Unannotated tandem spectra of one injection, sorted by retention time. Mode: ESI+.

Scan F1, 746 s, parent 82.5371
79.0184:1.00
76.5145:0.54
82.5387:0.27

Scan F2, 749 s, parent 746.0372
746.0351:1.00
184.0733:0.33
157.1198:0.26
743.5617:0.16
299.0629:0.15
167.0592:0.14
359.0378:0.13
301.0623:0.13
87.0422:0.12
240.1007:0.12

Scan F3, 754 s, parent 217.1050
217.1040:1.00
192.9694:0.13
176.0211:0.09
170.0425:0.08
135.9263:0.07
176.9564:0.07
188.9789:0.06
174.9581:0.05
171.9437:0.05
184.0706:0.05

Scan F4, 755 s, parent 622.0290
622.0272:1.00
619.3740:0.14
475.9916:0.07
540.0091:0.06
247.9366:0.06
393.9695:0.06
620.3554:0.05
558.0102:0.04
331.9528:0.04
415.9755:0.03

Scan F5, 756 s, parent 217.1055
217.1053:1.00
135.9234:0.14
133.9360:0.10
169.9531:0.09
121.0263:0.06
135.0458:0.06
192.9119:0.06
175.0708:0.05
213.9680:0.05
174.9552:0.05

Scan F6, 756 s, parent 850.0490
808.0019:1.00
850.0519:0.31
355.0702:0.28
371.1044:0.21
299.0612:0.21
809.0091:0.16
225.0457:0.14
429.0916:0.12
117.0914:0.10
175.1322:0.09

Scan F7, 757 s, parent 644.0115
644.0113:1.00
640.9027:0.46
601.4842:0.26
171.0107:0.22
641.4343:0.22
642.4797:0.20
640.4084:0.19
641.4127:0.18
392.3031:0.16
641.4937:0.13

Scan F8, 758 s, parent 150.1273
150.1256:1.00
128.0220:0.14
139.9724:0.10
132.1031:0.09
135.1060:0.08
132.0016:0.07

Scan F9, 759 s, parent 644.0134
644.0159:1.00
640.9133:0.56
640.4113:0.54
641.4297:0.30
601.4794:0.26
642.5075:0.26
640.8647:0.20
642.4623:0.19
373.7278:0.16
482.6777:0.16

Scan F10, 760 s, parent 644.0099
644.0102:1.00
640.4089:0.65
640.9180:0.39
641.4166:0.33
171.0149:0.27
641.4561:0.25
641.8918:0.23
601.4764:0.23
203.0668:0.21
642.4249:0.21

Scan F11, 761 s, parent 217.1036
217.1067:1.00
168.9984:0.15
171.9469:0.15
192.9648:0.13
210.9208:0.13
191.1234:0.13
116.0689:0.12
151.9445:0.12
165.9982:0.11
133.9285:0.09

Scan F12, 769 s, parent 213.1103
213.1113:1.00
130.0871:0.23
171.0979:0.14
152.0474:0.13
168.1434:0.13
147.9716:0.12
166.9886:0.11
207.9609:0.10
166.9476:0.10
139.1149:0.10

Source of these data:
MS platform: maXis
Study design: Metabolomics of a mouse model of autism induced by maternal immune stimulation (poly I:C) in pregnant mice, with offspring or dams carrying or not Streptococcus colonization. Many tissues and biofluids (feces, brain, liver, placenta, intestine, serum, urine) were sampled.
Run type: blank
Data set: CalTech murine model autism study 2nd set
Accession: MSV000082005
